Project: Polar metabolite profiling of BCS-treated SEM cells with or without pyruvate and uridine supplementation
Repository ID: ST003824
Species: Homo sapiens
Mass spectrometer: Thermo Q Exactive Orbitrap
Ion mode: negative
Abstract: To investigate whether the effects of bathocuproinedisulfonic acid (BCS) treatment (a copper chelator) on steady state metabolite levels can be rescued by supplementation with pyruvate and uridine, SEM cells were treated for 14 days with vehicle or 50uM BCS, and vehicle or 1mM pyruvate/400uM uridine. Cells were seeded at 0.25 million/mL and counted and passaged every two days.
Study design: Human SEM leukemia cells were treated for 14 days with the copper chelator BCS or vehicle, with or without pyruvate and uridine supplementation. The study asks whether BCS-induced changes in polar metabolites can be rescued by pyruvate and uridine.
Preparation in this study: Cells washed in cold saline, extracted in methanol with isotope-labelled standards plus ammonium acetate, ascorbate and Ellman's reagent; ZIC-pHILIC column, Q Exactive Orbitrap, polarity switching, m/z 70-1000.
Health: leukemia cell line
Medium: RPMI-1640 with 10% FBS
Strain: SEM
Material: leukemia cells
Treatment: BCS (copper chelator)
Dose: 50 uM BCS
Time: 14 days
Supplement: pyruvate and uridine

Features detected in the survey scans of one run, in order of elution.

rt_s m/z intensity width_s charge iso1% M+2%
374 110.025 2.3e5 134 - - -
374 239.060 2.2e5 16 - - -
374 193.024 1.9e5 34 - - -
374 749.983 1.3e5 12 - - -
374 201.113 1.2e5 18 - - -
374 367.990 9.2e4 7 - - -
374 210.983 9.1e4 6 - - -
374 155.071 9.0e4 30 - - -
374 154.996 7.7e4 6 - - -
374 131.071 7.3e4 13 - - -
374 244.007 7.0e4 12 - - -
374 428.934 6.9e4 4 - - -
375 247.011 1.6e5 34 - - -
375 352.015 6.4e5 64 - - -
375 402.061 5.9e4 10 - - -
377 277.009 1.4e6 55 - - -
377 171.103 3.6e5 135 - - -
377 187.022 2.9e5 49 - - -
377 557.023 2.6e5 18 1 21 -
377 269.248 1.2e5 10 - - -
377 227.005 1.1e5 7 - - -
377 220.007 9.5e4 9 - - -
377 782.949 9.3e4 6 - - -
377 232.007 8.7e4 4 - - -
377 248.002 7.7e4 15 - - -
377 425.004 7.6e4 7 - - -
377 199.098 7.3e4 13 - - -
377 289.029 6.3e4 6 - - -
377 317.044 5.7e4 19 - - -
378 246.019 3.5e5 51 - - -
378 337.022 2.6e5 72 - - -
378 744.987 1.2e5 12 - - -
378 216.030 1.1e5 22 - - -
378 200.986 9.2e4 10 - - -
378 185.112 7.8e4 13 - - -
378 290.013 7.0e4 10 - - -
379 563.008 1.4e5 16 - - -
379 362.955 1.3e5 25 - - -
379 561.988 1.1e5 33 - - -
379 275.044 1.1e5 46 - - -
380 115.076 8.5e5 76 1 7 -
380 274.997 2.2e5 28 - - -
380 362.969 2.0e5 18 - - -
380 116.983 1.1e5 9 - - -
380 156.001 9.0e4 6 - - -
380 463.013 6.6e4 10 - - -
381 148.044 2.4e5 13 - - -
381 715.015 1.2e5 22 - - -
381 354.011 9.5e4 17 - - -
381 113.061 8.7e4 28 - - -
381 80.891 8.3e4 18 - - -
381 197.913 7.9e4 45 - - -
381 135.045 7.6e4 7 - - -
381 287.922 7.6e4 15 - - -
381 118.030 7.1e4 6 - - -
381 372.996 5.9e4 12 - - -
381 109.041 5.7e4 7 - - -
382 363.031 1.3e5 28 - - -
383 154.058 6.6e5 18 - - -
383 203.083 4.2e5 15 - - -
383 129.030 1.2e5 22 - - -
383 250.145 1.1e5 13 - - -
383 201.981 8.8e4 16 - - -
383 91.029 7.8e4 12 - - -
383 154.995 6.9e4 6 - - -
383 245.038 6.2e4 6 - - -
384 274.988 1.0e5 10 - - -
384 80.780 3.0e5 36 - - -
384 187.042 2.0e5 22 - - -
384 197.996 1.7e5 6 - - -
384 241.217 1.6e5 53 - - -
384 80.779 9.8e4 39 - - -
384 113.024 8.4e4 15 - - -
384 141.092 7.6e4 51 - - -
384 103.040 6.5e4 6 - - -
384 469.010 6.2e4 7 - - -
385 350.976 1.0e6 3 1 12 -
385 426.937 7.5e5 3 1 11 -
385 276.987 4.7e5 3 - - -
385 812.923 4.4e5 6 - - -
385 275.980 3.4e5 3 - - -
385 273.976 3.0e5 3 - - -
385 303.975 2.9e5 3 - - -
385 261.980 2.0e5 5 - - -
385 231.990 1.7e5 4 - - -
385 232.974 1.5e5 6 - - -
385 309.985 1.5e5 4 - - -
385 308.990 1.3e5 7 - - -
385 151.981 1.2e5 7 - - -
385 395.167 1.2e5 11 - - -
385 277.943 1.0e5 3 - - -
385 117.056 1.0e5 10 - - -
385 290.040 8.6e4 4 - - -
385 185.969 8.3e4 6 - - -
385 274.892 8.2e4 21 - - -
385 223.018 7.7e4 6 - - -
385 233.016 7.5e4 3 - - -
385 275.131 6.5e4 18 - - -
385 303.045 6.2e4 9 - - -
385 426.069 6.2e4 4 - - -
387 264.160 1.9e5 135 - - -
387 153.990 8.6e4 7 - - -
387 349.014 8.4e4 33 - - -
387 153.946 6.4e4 18 - - -
388 748.980 3.2e5 39 - - -
388 363.011 1.7e5 7 - - -
388 362.810 7.7e4 27 - - -
388 183.103 7.5e4 12 - - -
388 320.007 6.7e4 7 - - -
388 574.082 6.6e4 18 - - -
388 385.979 6.6e4 36 - - -
390 121.029 9.3e5 58 - - -
390 363.017 1.9e5 7 - - -
390 699.021 1.7e5 31 - - -
390 116.983 1.1e5 9 - - -
390 744.986 9.2e4 6 - - -
390 100.004 7.1e4 17 - - -
390 185.987 5.7e4 6 - - -
391 729.997 3.4e5 39 1 14 -
391 275.029 1.6e5 11 - - -
391 108.003 1.5e5 26 - - -
391 197.978 1.4e5 32 - - -
391 216.030 9.0e4 14 - - -
391 213.150 6.4e4 8 - - -
391 363.176 6.1e4 6 - - -
391 90.750 5.8e4 17 - - -
393 334.975 7.9e4 24 - - -
393 553.003 1.0e6 41 - - -
393 384.975 3.2e5 48 - - -
393 157.087 2.5e5 137 - - -
393 275.025 1.5e5 7 - - -
393 335.038 1.0e5 12 - - -
393 154.003 7.5e4 8 - - -
394 143.108 1.0e6 63 1 10 -
394 425.988 2.1e5 26 1 23 -
394 770.962 1.5e5 24 - - -
394 199.134 9.5e4 39 - - -
394 233.015 6.5e4 17 - - -
394 400.948 5.9e4 24 - - -
394 255.019 5.8e4 11 - - -
394 182.988 5.8e4 8 - - -
396 557.023 1.6e5 12 - - -
396 185.155 1.6e5 138 - - -
396 749.983 1.3e5 17 - - -
396 135.045 9.3e4 12 - - -
396 156.001 6.1e4 12 - - -
397 274.988 7.0e4 8 - - -
397 802.933 8.0e4 11 - - -
399 554.008 2.2e5 31 - - -
399 721.002 1.2e5 29 - - -
399 159.066 1.0e5 47 - - -
399 96.009 6.5e4 38 - - -
399 185.112 6.2e4 24 - - -
399 84.332 6.2e4 8 - - -
399 398.967 6.2e4 12 - - -
401 137.024 1.2e5 138 - - -
401 112.012 8.3e4 27 - - -
401 244.007 5.8e4 5 - - -
402 158.127 1.5e5 73 - - -
402 270.101 1.4e5 39 - - -
404 71.014 2.3e5 6 - - -
404 334.996 1.1e5 15 - - -
404 103.040 9.3e4 51 - - -
404 159.015 6.4e4 9 - - -
404 313.004 5.7e4 14 - - -
405 260.992 3.6e5 3 1 10 -
405 258.985 3.6e5 5 - - -
405 395.020 2.6e5 6 - - -
405 394.912 2.5e5 5 - - -
405 275.980 6.9e4 3 - - -
405 261.980 5.8e4 5 - - -
405 98.743 7.6e4 5 - - -
405 109.041 6.0e4 12 - - -
405 170.995 6.0e4 6 - - -
405 150.042 5.8e4 11 - - -
407 177.040 7.0e5 81 - - -
407 802.932 6.7e4 9 - - -
407 138.015 6.2e4 17 - - -
408 335.050 6.1e4 18 - - -
408 236.005 2.2e5 32 - - -
408 118.041 1.1e5 56 - - -
408 206.031 8.0e4 23 - - -
408 159.103 7.8e4 29 - - -
408 463.012 5.8e4 30 - - -
410 115.040 3.4e5 134 - - -
410 134.046 7.7e4 9 - - -
410 172.958 6.2e4 20 - - -
410 116.080 5.8e4 11 - - -
411 254.015 8.8e5 47 - - -
411 390.982 5.9e4 22 - - -
413 87.009 7.1e5 18 - - -
414 394.987 1.2e5 8 - - -
414 197.996 9.9e4 17 - - -
414 159.015 6.9e4 14 - - -
416 209.003 1.1e5 42 - - -
417 112.988 6.7e5 6 - - -
418 260.992 3.3e5 3 1 16 -
418 426.937 3.3e5 3 1 15 17
418 416.947 2.1e5 5 1 18 -
418 586.993 2.0e5 3 - - -
418 350.976 1.9e5 3 1 14 25
418 332.063 1.8e5 5 - - -
418 398.958 1.7e5 3 - - -
418 330.047 1.2e5 6 - - -
419 229.986 3.5e5 3 - - -
419 276.987 2.5e5 3 1 12 -
419 812.923 1.4e5 5 - - -
419 394.757 1.2e5 8 - - -
419 141.017 1.1e5 21 - - -
419 275.980 9.4e4 3 - - -
419 183.103 8.6e4 29 - - -
419 303.975 8.6e4 5 - - -
419 426.070 7.9e4 5 - - -
419 100.012 7.9e4 18 - - -
419 176.028 6.1e4 15 - - -
419 112.999 6.1e4 11 - - -
420 364.052 1.1e5 17 - - -
420 365.036 9.8e5 20 1 15 3
420 201.025 4.1e5 21 - - -
420 356.999 2.5e5 19 1 17 -
420 549.025 5.9e4 20 1 39 -
422 355.052 4.0e5 6 1 9 -
422 100.004 9.6e4 15 - - -
422 127.040 6.4e4 17 - - -
422 213.150 6.3e4 24 - - -
423 337.041 1.3e5 8 - - -
423 121.029 1.0e6 25 - - -
423 320.062 8.7e5 5 1 14 -
423 302.052 7.1e5 6 1 8 -
423 189.004 5.1e5 42 - - -
423 319.078 1.1e5 6 - - -
423 429.052 6.8e4 13 - - -
425 365.029 4.1e5 7 - - -
425 323.062 4.1e5 8 1 10 -
425 557.019 4.0e5 8 1 17 -
425 386.973 3.6e5 9 - - -
425 340.991 3.3e5 7 1 18 28
425 782.950 3.0e5 6 - - -
425 129.056 2.8e5 135 - - -
425 338.073 1.5e5 6 - - -
425 595.975 1.5e5 8 1 33 -
425 555.003 1.5e5 5 - - -
425 389.014 1.4e5 8 - - -
425 108.003 1.3e5 6 - - -
425 288.975 1.3e5 6 - - -
425 768.949 1.2e5 6 - - -
425 217.083 1.0e5 8 - - -
425 426.069 9.5e4 4 - - -
425 140.035 9.1e4 39 - - -
425 379.991 8.6e4 8 - - -
425 442.969 8.5e4 4 - - -
425 183.077 7.0e4 9 - - -
425 200.986 6.7e4 8 - - -
425 291.035 5.8e4 17 - - -
426 651.092 6.0e4 7 - - -
426 119.035 1.2e6 9 - - -
426 123.999 1.1e6 6 - - -
426 730.992 7.9e5 7 1 39 33
426 260.993 6.7e5 3 - - -
426 586.992 6.1e5 3 - - -
426 276.987 6.0e5 4 - - -
426 350.976 5.6e5 3 - - -
426 275.979 3.7e5 5 - - -
426 122.991 3.7e5 6 - - -
426 744.989 2.6e5 6 - - -
426 774.959 2.4e5 7 - - -
426 171.066 2.4e5 57 - - -
426 201.113 1.8e5 12 - - -
426 144.030 1.7e5 9 - - -
426 256.046 1.6e5 7 - - -
426 229.958 1.5e5 4 - - -
426 113.035 1.5e5 13 - - -
426 427.054 1.2e5 6 - - -
426 375.037 1.2e5 4 - - -
426 304.067 1.2e5 7 - - -
426 359.002 9.9e4 7 - - -
426 155.071 9.7e4 9 - - -
426 259.046 7.8e4 6 - - -
426 116.983 6.8e4 8 - - -
426 218.031 6.0e4 6 - - -
428 378.988 4.6e5 7 - - -
428 291.008 4.1e5 8 - - -
428 231.051 2.2e5 10 - - -
428 368.984 1.8e5 7 - - -
428 333.046 1.5e5 7 - - -
428 439.045 1.0e5 7 - - -
428 389.052 8.4e4 8 - - -
428 387.976 5.7e4 9 - - -
428 120.999 9.7e5 9 - - -
428 752.976 9.5e5 9 1 42 28
428 249.061 9.5e5 10 1 11 -
428 593.959 7.6e5 7 1 27 -
428 565.005 6.7e5 4 1 22 12
428 142.015 5.3e5 9 - - -
428 122.007 3.2e5 9 - - -
428 71.014 3.2e5 23 - - -
428 141.019 2.8e5 10 - - -
428 91.249 2.5e5 9 - - -
428 116.035 2.4e5 16 - - -
428 372.971 2.3e5 4 - - -
428 189.040 2.3e5 9 - - -
428 381.969 2.0e5 7 - - -
428 318.932 1.7e5 9 - - -
428 293.051 1.7e5 4 - - -
428 564.009 1.6e5 6 - - -
428 157.025 1.6e5 9 - - -
428 373.021 1.5e5 6 - - -
428 199.991 1.5e5 53 - - -
428 201.981 1.4e5 13 - - -
428 109.041 1.3e5 12 - - -
428 351.960 1.3e5 9 - - -
428 219.015 1.3e5 24 - - -
428 163.061 1.2e5 6 - - -
428 533.984 1.2e5 9 - - -
428 74.025 1.2e5 6 - - -
428 159.030 1.1e5 10 - - -
428 571.016 9.9e4 7 - - -
428 277.057 9.8e4 7 - - -
428 287.041 9.8e4 6 - - -
428 161.046 9.7e4 63 - - -
428 203.067 9.3e4 7 - - -
428 289.056 9.2e4 5 - - -
428 639.074 6.7e4 5 - - -
428 227.092 6.2e4 9 - - -
429 493.063 2.3e5 7 - - -
429 363.039 1.9e5 9 - - -
429 319.048 1.9e5 4 - - -
429 409.043 8.6e5 55 1 18 -
429 518.962 7.9e5 8 1 20 13
429 150.002 7.3e5 9 - - -
429 126.905 7.0e5 9 - - -
429 203.020 3.5e5 9 - - -
429 292.011 2.9e5 9 1 14 -
429 126.020 2.5e5 9 - - -
429 334.990 2.5e5 9 - - -
429 165.067 2.2e5 10 - - -
429 406.993 2.1e5 6 1 21 -
429 187.025 1.9e5 10 - - -
429 207.051 1.7e5 33 - - -
429 423.060 1.7e5 17 - - -
429 579.001 1.5e5 10 1 34 -
429 274.481 1.5e5 6 - - -
429 153.990 1.4e5 7 - - -
429 167.992 1.3e5 6 - - -
429 197.977 1.3e5 15 - - -
429 273.073 1.1e5 10 - - -
429 275.041 1.1e5 10 - - -
429 244.007 9.2e4 9 - - -
429 407.028 7.7e4 9 - - -
429 293.997 7.4e4 15 - - -
429 371.974 7.2e4 9 - - -
429 201.077 6.9e4 15 - - -
429 324.000 6.6e4 3 - - -
429 353.975 6.2e4 8 - - -
429 229.083 5.8e4 7 - - -
431 241.020 8.8e5 7 - - -
431 586.992 5.3e5 3 - - -
431 260.993 2.1e5 4 - - -
431 296.476 1.3e5 10 - - -
431 502.981 1.1e5 9 - - -
431 485.078 6.5e4 9 - - -
431 116.072 1.2e6 9 1 6 -
431 112.988 5.8e5 6 - - -
431 115.004 4.9e5 12 - - -
431 197.031 4.4e5 9 - - -
431 294.993 3.0e5 14 - - -
431 233.155 2.9e5 152 - - -
431 191.010 1.9e5 7 - - -
431 431.095 1.9e5 10 1 30 -
431 280.069 1.5e5 9 - - -
431 381.990 1.3e5 27 - - -
431 197.046 1.3e5 7 - - -
431 129.014 1.2e5 15 - - -
431 152.035 9.8e4 36 - - -
431 240.012 9.7e4 4 - - -
431 200.174 9.1e4 91 - - -
431 149.045 8.9e4 7 - - -
431 389.819 5.7e4 9 - - -
432 387.821 1.1e5 9 - - -
432 138.002 9.9e5 10 - - -
432 152.996 9.4e5 9 - - -
432 94.980 8.7e5 4 - - -
432 123.015 5.3e5 9 - - -
432 151.026 2.3e5 7 - - -
432 146.025 1.5e5 54 - - -
432 96.009 9.6e4 39 - - -
432 248.078 7.4e4 13 - - -
432 117.056 6.0e4 6 - - -
433 405.028 5.4e5 7 1 15 -
433 421.003 7.0e4 6 - - -
434 115.076 7.2e5 12 - - -
434 245.039 4.0e5 10 1 15 7
434 187.098 3.2e5 27 - - -
434 98.025 1.6e5 89 - - -
434 228.996 1.4e5 7 - - -
434 319.987 1.2e5 9 - - -
434 425.003 1.1e5 9 - - -
434 217.016 1.1e5 10 - - -
434 367.006 1.1e5 9 - - -
434 278.013 1.0e5 9 - - -
